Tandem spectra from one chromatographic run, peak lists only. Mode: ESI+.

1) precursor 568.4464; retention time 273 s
over 30%: 568.4521. 5 to 30%: 59.0625, 311.2556, 550.4642, 550.4940, 551.4763. up to 5%: 133.0845, 273.1341, 281.1368, 476.3632, 508.3840, 515.4174, 533.4281, 551.3819.

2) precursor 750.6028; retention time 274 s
over 30%: 184.0728, 413.2668. 5 to 30%: 185.0772, 732.5534. up to 5%: 186.0774.

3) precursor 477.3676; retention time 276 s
over 30%: 335.1774, 417.1595. 5 to 30%: 59.0627, 215.1423, 223.0518, 271.2053, 279.1159, 305.0344, 361.0970, 477.3687. up to 5%: 159.0798, 193.0408, 213.1624, 243.1735.

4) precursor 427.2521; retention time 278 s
over 30%: 427.2513. 5 to 30%: 88.1112, 164.9855, 179.0005, 247.0669, 261.0848. up to 5%: 59.0624, 105.0280, 105.0361, 194.9940, 345.1693, 409.3547, 409.3759.

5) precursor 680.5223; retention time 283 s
over 30%: 59.0627, 621.3109. 5 to 30%: 184.0738, 509.1852, 565.2476, 678.1969, 680.5267. up to 5%: 60.0652, 223.0523, 271.2044, 279.1118, 335.1764, 453.1249, 622.3135.

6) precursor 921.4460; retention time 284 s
over 30%: 643.2926, 921.4458. 5 to 30%: 301.1385.

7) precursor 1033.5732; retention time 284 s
over 30%: 413.2663, 643.2914, 1033.5724. up to 5%: 412.4159, 413.4149.

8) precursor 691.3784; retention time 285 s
over 30%: 71.0616, 413.2698. 5 to 30%: 69.0459, 184.0732, 301.1401, 301.1550, 593.5139, 623.3196. up to 5%: 631.3293.

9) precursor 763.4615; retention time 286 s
over 30%: 143.1539, 763.4526. 5 to 30%: 143.1191, 184.0745, 311.2676, 643.2997, 703.3054, 745.5518. up to 5%: 185.0764, 312.2525, 337.2788, 338.2816, 523.3947, 728.5009.

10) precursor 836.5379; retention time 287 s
over 30%: 337.2734, 385.2754, 819.5165, 836.5450. 5 to 30%: 801.4969. up to 5%: 293.2304, 336.1886, 647.5052, 778.5818, 783.5059, 801.5287, 818.5131, 819.4524, 819.5788.

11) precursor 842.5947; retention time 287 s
over 30%: 842.5826. 5 to 30%: 184.0726, 506.2523, 808.5970, 824.5821. up to 5%: 222.0788, 457.2206, 457.2485, 505.2383, 505.2612, 783.4685, 800.5666, 824.6522, 839.8786.

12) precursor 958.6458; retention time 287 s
over 30%: 338.3423, 621.3077, 958.6443. up to 5%: 338.2699, 509.1663, 509.2045, 565.2427, 565.2767, 644.2953, 798.5352, 896.5420.

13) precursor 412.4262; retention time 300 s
over 30%: 59.0613, 412.4260. 5 to 30%: 395.3691, 395.3940, 395.4112. up to 5%: 301.1328, 354.3795, 371.1817.

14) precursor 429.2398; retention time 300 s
over 30%: 429.2424. 5 to 30%: 59.0621, 165.0911. up to 5%: 102.1232, 165.0763, 189.0740, 383.3354.

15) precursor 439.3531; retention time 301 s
over 30%: 439.3553. 5 to 30%: 398.2932. up to 5%: 59.0602, 88.1107, 95.0837, 378.1262.

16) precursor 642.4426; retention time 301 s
over 30%: 625.4036, 642.4478. 5 to 30%: 105.0706, 295.2226, 339.2834, 385.2790, 589.4554, 607.3831, 625.3499, 625.4352, 625.5228.

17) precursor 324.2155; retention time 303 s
over 30%: 149.0227, 279.1606, 324.2181. 5 to 30%: 205.0835, 205.0969, 223.1098, 241.1731, 289.1658. up to 5%: 113.0550, 181.0734, 239.1787, 279.1819.

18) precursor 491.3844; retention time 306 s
over 30%: 491.3842. 5 to 30%: 59.0619. up to 5%: 100.1083, 101.1090, 433.3333, 456.4012, 474.2864, 482.8691.

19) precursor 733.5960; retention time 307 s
over 30%: 675.5445. 5 to 30%: 184.0721, 733.5943. up to 5%: 301.1423, 455.3162, 548.4607, 592.5111.

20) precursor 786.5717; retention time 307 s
over 30%: 728.5217, 786.5718. 5 to 30%: 184.0733, 768.5554. up to 5%: 568.3301, 597.4855, 603.5097, 627.4355, 645.5327, 645.5633, 701.5031, 727.4980.

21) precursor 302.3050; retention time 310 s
over 30%: 257.2498, 285.2829, 302.3047. 5 to 30%: 121.1061, 267.2064, 285.1805. up to 5%: 57.0704, 95.0862, 201.0941, 209.1206, 239.1995, 243.1405, 246.0886.

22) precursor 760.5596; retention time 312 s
over 30%: 702.5269, 760.5547. 5 to 30%: 184.0721, 601.5177, 619.5214, 700.4808. up to 5%: 185.0743, 365.3096, 601.4713, 619.4793, 700.5114, 742.5297.

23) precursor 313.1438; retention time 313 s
over 30%: 91.0547, 149.0213, 313.1465. 5 to 30%: 205.0844, 271.1991. up to 5%: 57.0721, 71.0924, 82.0650, 170.1224, 212.0940, 229.1494, 239.0673, 240.1273, 296.1902.

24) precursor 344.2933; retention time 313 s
over 30%: 327.0807, 344.2955. 5 to 30%: 251.0030, 303.1441, 327.0134, 327.2041, 328.2630. up to 5%: 98.9853, 174.9907, 215.0335, 228.0920, 229.1142, 251.0500, 309.1993.

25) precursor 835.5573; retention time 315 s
over 30%: 777.5842, 835.5612. 5 to 30%: 219.1731, 308.1272, 364.1837, 526.2916, 582.3585, 776.5888. up to 5%: 184.0709, 688.4140, 704.5190, 724.5467, 750.4927, 775.4833.

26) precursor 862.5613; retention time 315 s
over 30%: 385.2714, 804.6123, 845.5307, 862.5693. 5 to 30%: 361.2767, 363.2900, 387.2918, 673.4948, 827.5495. up to 5%: 184.0701, 802.5143, 809.5093, 827.4922, 827.5223.

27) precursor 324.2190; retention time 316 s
over 30%: 149.0206, 279.1592, 324.2161. 5 to 30%: 86.0936, 181.0470, 205.0868, 223.1130. up to 5%: 86.1034, 139.0125, 154.0792, 264.2077, 282.1824.

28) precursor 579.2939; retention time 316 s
over 30%: 301.1399. 5 to 30%: 579.2883.

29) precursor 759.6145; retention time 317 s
over 30%: 701.5565. 5 to 30%: 184.0711. up to 5%: 364.2892, 573.4796, 574.4823, 574.5129, 600.5188, 601.4792, 618.5168, 640.4849, 699.3077, 699.5441, 699.5672, 741.5163.

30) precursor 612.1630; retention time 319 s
over 30%: 223.0624, 281.0505, 297.0844, 355.0721, 612.1634. 5 to 30%: 207.0348, 267.0031, 299.0594, 371.1138, 595.1252. up to 5%: 299.0823, 357.0772, 373.0613, 373.0865.

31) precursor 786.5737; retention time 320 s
over 30%: 728.5231, 786.5704. 5 to 30%: 184.0726, 645.5452. up to 5%: 339.2882, 627.5352, 726.5079, 768.5419.

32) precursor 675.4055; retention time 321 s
over 30%: 184.0717. 5 to 30%: 534.4481, 657.5274. up to 5%: 124.9971, 534.4699.

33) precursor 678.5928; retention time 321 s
over 30%: 184.0725. 5 to 30%: 185.0757. up to 5%: 86.0962, 124.9990, 660.5541, 676.3941.

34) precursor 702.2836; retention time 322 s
over 30%: 184.0722, 699.5414. 5 to 30%: 185.0766, 516.4813, 640.4667, 677.5621, 678.5613, 684.5429, 700.5337. up to 5%: 371.1015, 445.1179, 641.4669, 667.4456, 699.5979.

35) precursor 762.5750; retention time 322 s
over 30%: 704.5234. 5 to 30%: 184.0728, 762.5753. up to 5%: 603.5364, 621.5430.

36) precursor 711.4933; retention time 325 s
over 30%: 528.4736, 652.4683. up to 5%: 59.0624, 709.2780.

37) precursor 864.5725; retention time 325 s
over 30%: 365.3054, 385.2729, 847.5485, 864.5822. 5 to 30%: 363.2894, 387.2911, 806.5658, 829.5422. up to 5%: 184.0706, 361.2703, 587.5032, 675.5385, 804.5029, 811.5186.

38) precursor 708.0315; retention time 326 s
over 30%: 184.0725, 689.5560, 704.5211, 708.0280. 5 to 30%: 185.0795, 186.0774, 521.4571, 528.4659, 543.4412, 652.4646, 652.4843, 667.4500, 701.5512, 704.5864.

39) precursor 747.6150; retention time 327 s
over 30%: 689.5609. 5 to 30%: 184.0731, 747.6086. up to 5%: 301.1399, 339.2886, 469.3352, 575.5067, 730.5593.

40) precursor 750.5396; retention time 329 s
over 30%: 692.5250. 5 to 30%: 184.0732, 567.4388, 691.4346.

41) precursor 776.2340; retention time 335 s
over 30%: 776.2288. 5 to 30%: 184.0721, 281.0520, 341.0182, 355.0704, 371.1008, 429.0903, 445.1221, 503.1089, 593.4499, 718.5432, 730.5359, 741.1951. up to 5%: 297.0815.

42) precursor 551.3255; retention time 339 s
over 30%: 439.2012, 495.2653, 551.3289. 5 to 30%: 327.0792, 383.1386. up to 5%: 495.3096, 534.4598, 549.5771.

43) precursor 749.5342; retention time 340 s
over 30%: 749.5397. 5 to 30%: 184.0725, 313.2735, 339.2924, 564.5081, 691.5755. up to 5%: 185.0733, 311.2549, 476.3138, 497.3555, 622.4105, 690.4904, 731.5388, 740.5232.

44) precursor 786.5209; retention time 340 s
over 30%: 601.5190, 786.5269. 5 to 30%: 645.4904. up to 5%: 184.0725, 219.1740, 220.1761, 313.2717, 365.3093, 385.2725, 603.4783, 726.4412, 726.5674, 728.5333.

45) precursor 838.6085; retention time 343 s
over 30%: 780.5519. 5 to 30%: 184.0725, 838.6021.

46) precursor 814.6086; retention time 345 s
over 30%: 756.5547. 5 to 30%: 184.0733, 814.6040.

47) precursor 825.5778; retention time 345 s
over 30%: 825.5822. 5 to 30%: 184.0731, 625.5157, 808.5513. up to 5%: 185.0758, 339.2877, 389.3046, 626.5132, 626.5439, 640.5359, 766.5381, 807.5980, 808.5101, 822.9380.

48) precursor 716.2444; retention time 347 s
over 30%: 184.0728, 542.4897, 575.5000, 666.4733, 703.5898, 704.5748, 705.5864, 706.5355. 5 to 30%: 520.5176, 543.4841, 574.4755, 667.4827, 668.5052, 703.5638.

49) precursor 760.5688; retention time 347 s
over 30%: 760.5620. 5 to 30%: 184.0738, 575.5059, 619.4736. up to 5%: 185.0780, 186.0783, 187.0799, 313.2655, 339.2831, 340.2926, 597.4888, 619.5329, 717.4307, 717.4567.

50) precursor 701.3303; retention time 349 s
over 30%: 184.0764, 560.4791. 5 to 30%: 559.4727, 560.4430. up to 5%: 286.2471.

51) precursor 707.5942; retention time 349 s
over 30%: 184.0730, 185.0761. 5 to 30%: 124.9999, 705.2844. up to 5%: 86.0974, 186.0780.

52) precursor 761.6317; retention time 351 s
over 30%: 576.5089, 703.5756. 5 to 30%: 184.0730. up to 5%: 575.5052, 589.5273, 620.4703, 620.5015, 621.4803, 638.4922, 718.4530, 759.0898.

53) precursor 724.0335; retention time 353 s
over 30%: 724.0295. 5 to 30%: 184.0762, 478.3398, 523.4832, 706.5169, 706.5591, 707.5463, 718.5430, 719.5468. up to 5%: 450.2831, 520.5233, 682.4384, 707.5966, 718.5132.

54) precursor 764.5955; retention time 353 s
over 30%: 706.5393. 5 to 30%: 184.0725, 623.5022, 764.5866. up to 5%: 579.5275.

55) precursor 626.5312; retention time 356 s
over 30%: 339.2879, 573.4828, 591.4926, 626.5336. 5 to 30%: 253.2087, 311.2618, 313.2828, 327.2592, 534.4813, 534.4976, 609.4854, 609.5095. up to 5%: 309.2389, 344.2701.

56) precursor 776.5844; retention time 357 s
over 30%: 184.0717, 635.5024, 718.5376. 5 to 30%: 340.2812, 577.5273, 732.5508, 732.5845. up to 5%: 124.9993, 325.2717, 718.6027, 774.0986.

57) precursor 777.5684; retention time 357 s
over 30%: 777.5743. 5 to 30%: 184.0715, 636.5016, 719.5419. up to 5%: 185.0751, 478.3235, 592.5226, 635.4894, 718.5360, 719.4899, 719.5837, 732.5512, 732.5818, 733.5482.

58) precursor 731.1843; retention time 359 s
over 30%: 184.0723. 5 to 30%: 185.0778, 186.0804, 712.5904. up to 5%: 86.0954, 124.9977, 166.0667, 695.4742, 727.5753, 728.5654, 729.5734.

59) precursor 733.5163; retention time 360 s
over 30%: 184.0721, 185.0747. 5 to 30%: 124.9992, 731.2170. up to 5%: 86.0968, 166.0619, 184.9650, 496.3372, 497.3438, 550.4899.

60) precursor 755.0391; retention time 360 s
over 30%: 571.4706, 695.4676, 696.4603. 5 to 30%: 146.9815, 184.0720, 549.4844, 550.4849, 572.4724, 752.1137, 755.0468. up to 5%: 441.2201, 571.5093.

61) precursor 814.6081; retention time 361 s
over 30%: 756.5543, 814.5980. 5 to 30%: 184.0729, 629.5415. up to 5%: 628.5482, 629.5857, 673.5187, 673.5460, 797.5772.

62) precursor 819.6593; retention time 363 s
over 30%: 732.5545. 5 to 30%: 184.0732, 761.5830, 819.6562. up to 5%: 339.2875, 365.3032, 366.3117, 734.5646, 760.5668, 802.5302, 802.5640.

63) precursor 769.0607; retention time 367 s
over 30%: 184.0728, 732.5551, 733.5793, 754.5334, 754.5665, 755.5264, 758.5707, 759.5517, 759.5913, 760.5771, 761.5790. 5 to 30%: 621.4897, 733.5286, 755.5669.

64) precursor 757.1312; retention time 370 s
over 30%: 184.0734, 754.5335. 5 to 30%: 732.5546, 733.5612, 755.5446. up to 5%: 125.0006, 185.0736, 571.4702, 597.5021, 598.4949, 695.4688, 721.4726, 721.4887, 722.4581.

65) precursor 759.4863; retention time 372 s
over 30%: 184.0724, 185.0748. 5 to 30%: 124.9994, 184.9621, 757.1517. up to 5%: 86.0972, 166.0619, 184.8551, 495.3269, 523.3593, 576.5068.

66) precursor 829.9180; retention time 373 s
over 30%: 184.0724, 746.5720, 759.5806, 771.5775. 5 to 30%: 549.4779, 627.5431, 629.5443, 770.5097, 770.5743, 809.6036, 811.5919, 811.6218, 812.5685. up to 5%: 185.0812.

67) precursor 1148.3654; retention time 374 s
over 30%: 758.5715, 780.5555. 5 to 30%: 184.0715, 597.4919, 746.5634, 746.5968, 781.5421. up to 5%: 721.4760, 754.5372, 759.5648, 759.5961, 781.5764, 784.5986, 808.5718.

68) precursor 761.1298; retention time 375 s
over 30%: 184.0732, 185.0762. 5 to 30%: 186.0775, 746.5709, 758.5698. up to 5%: 86.0971, 125.0008, 619.5320, 759.5858.

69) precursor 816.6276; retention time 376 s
over 30%: 758.5702. 5 to 30%: 184.0725, 675.5217, 816.6216. up to 5%: 631.5609, 674.5157, 784.5955.

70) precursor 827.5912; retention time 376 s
over 30%: 827.5905. 5 to 30%: 184.0719, 599.4985, 627.5380, 628.5414, 642.5543, 740.5231, 810.5857. up to 5%: 356.3221, 391.3244, 526.3212, 641.5442, 642.5898, 810.5558.

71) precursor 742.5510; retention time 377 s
over 30%: 601.5107. 5 to 30%: 599.5015, 600.5077. up to 5%: 311.2597, 312.2621, 313.2695, 314.2755, 339.2898, 340.2924.

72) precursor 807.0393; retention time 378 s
over 30%: 184.0721, 601.5215, 623.5036, 624.4933, 747.4912. 5 to 30%: 146.9838, 602.5137, 747.5475, 747.5956, 748.4998, 748.5643, 748.5881, 749.5535, 807.0499.

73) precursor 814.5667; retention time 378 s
over 30%: 629.5490, 673.5177. up to 5%: 385.2754, 627.5366, 628.5377, 754.4651, 808.5912.

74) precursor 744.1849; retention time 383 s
over 30%: 184.0736, 600.5065, 601.5085, 602.5219, 603.5219. 5 to 30%: 185.0764, 313.2740, 314.2777, 315.2801, 316.2783, 549.4823, 575.4965, 599.4953. up to 5%: 549.5082.

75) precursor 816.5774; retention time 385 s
over 30%: 816.5824. 5 to 30%: 184.0726, 631.5590, 675.5358, 758.5705. up to 5%: 603.5378, 630.5543, 813.9916.

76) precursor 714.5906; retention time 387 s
over 30%: 534.5200, 696.5831, 714.5923. 5 to 30%: 264.2701, 278.2885, 516.5021, 516.5227, 552.5296, 573.4866. up to 5%: 250.2549, 252.2680, 266.2801, 282.2869, 518.5248.

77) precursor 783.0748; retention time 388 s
over 30%: 184.0728. 5 to 30%: 185.0743, 735.5970. up to 5%: 124.9995, 734.5544, 734.5812, 756.5225, 756.5826, 758.5425.

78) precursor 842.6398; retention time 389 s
over 30%: 784.5815, 842.6419. 5 to 30%: 184.0716, 657.5676. up to 5%: 656.5718, 701.5311.

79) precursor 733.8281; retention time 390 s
over 30%: 184.0735. 5 to 30%: 185.0764. up to 5%: 125.0001, 186.0781, 478.3309, 496.3400, 732.2251.

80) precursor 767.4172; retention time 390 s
over 30%: 626.5240. 5 to 30%: 339.2910, 340.2949, 625.5214. up to 5%: 624.5292.

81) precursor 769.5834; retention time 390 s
over 30%: 580.5406, 628.5320. 5 to 30%: 579.5358, 626.5238, 627.5275. up to 5%: 184.0744, 339.2908, 340.2942, 341.2967, 342.3004, 625.5212, 752.5501.

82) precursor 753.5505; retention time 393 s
over 30%: 613.5194. 5 to 30%: 478.3246, 580.5380, 581.5548, 612.5120. up to 5%: 133.0911, 339.2921, 570.5222, 581.5422, 612.4819, 734.5674.

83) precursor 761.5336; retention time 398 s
over 30%: 184.0721, 185.0745. 5 to 30%: 124.9995, 184.9614, 759.1614. up to 5%: 86.0971, 166.0623, 184.8554, 496.3396, 497.3445, 505.3487, 578.5239.

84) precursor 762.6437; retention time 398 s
over 30%: 184.0725, 185.0753, 186.0771. 5 to 30%: 124.9993, 760.1625. up to 5%: 86.0971.

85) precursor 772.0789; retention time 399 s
over 30%: 184.0722, 760.5900, 761.5908. 5 to 30%: 599.5016, 723.4966, 724.4998, 772.0760. up to 5%: 185.0739, 504.3379, 577.5238, 600.5222, 630.5349, 630.5596, 763.5881.

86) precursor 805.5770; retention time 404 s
over 30%: 805.5737. 5 to 30%: 504.3456, 664.4495. up to 5%: 445.2680, 504.2839, 523.3276, 577.5273, 603.5175, 603.5349, 620.5535, 651.5452, 664.5316, 664.5603, 786.5892.

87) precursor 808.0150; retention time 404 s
over 30%: 184.0732, 749.4891, 749.5139, 786.6057, 787.6015, 788.5931. 5 to 30%: 146.9848, 603.5388, 625.5033, 625.5339, 625.5477, 749.5755, 786.5699, 787.6484.

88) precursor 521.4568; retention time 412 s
over 30%: 264.2697, 265.2719. 5 to 30%: 211.2023, 252.2679, 253.2702, 282.2789, 283.2812, 491.5013, 503.5029. up to 5%: 109.1000, 135.1152, 236.2420, 256.2592, 519.8479.

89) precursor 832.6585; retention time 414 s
over 30%: 774.6036, 832.6470. 5 to 30%: 184.0730, 604.5365, 745.5618. up to 5%: 603.5325, 604.5671, 744.5607.

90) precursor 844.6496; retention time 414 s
over 30%: 786.6004. 5 to 30%: 184.0721, 703.5655, 844.6531. up to 5%: 659.5951, 784.5079.

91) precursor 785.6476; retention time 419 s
over 30%: 184.0726. 5 to 30%: 185.0754, 644.5605. up to 5%: 642.5525, 643.5550.

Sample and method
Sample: run type: pooled QC; method: positive mode QTOF lipidomics
Study: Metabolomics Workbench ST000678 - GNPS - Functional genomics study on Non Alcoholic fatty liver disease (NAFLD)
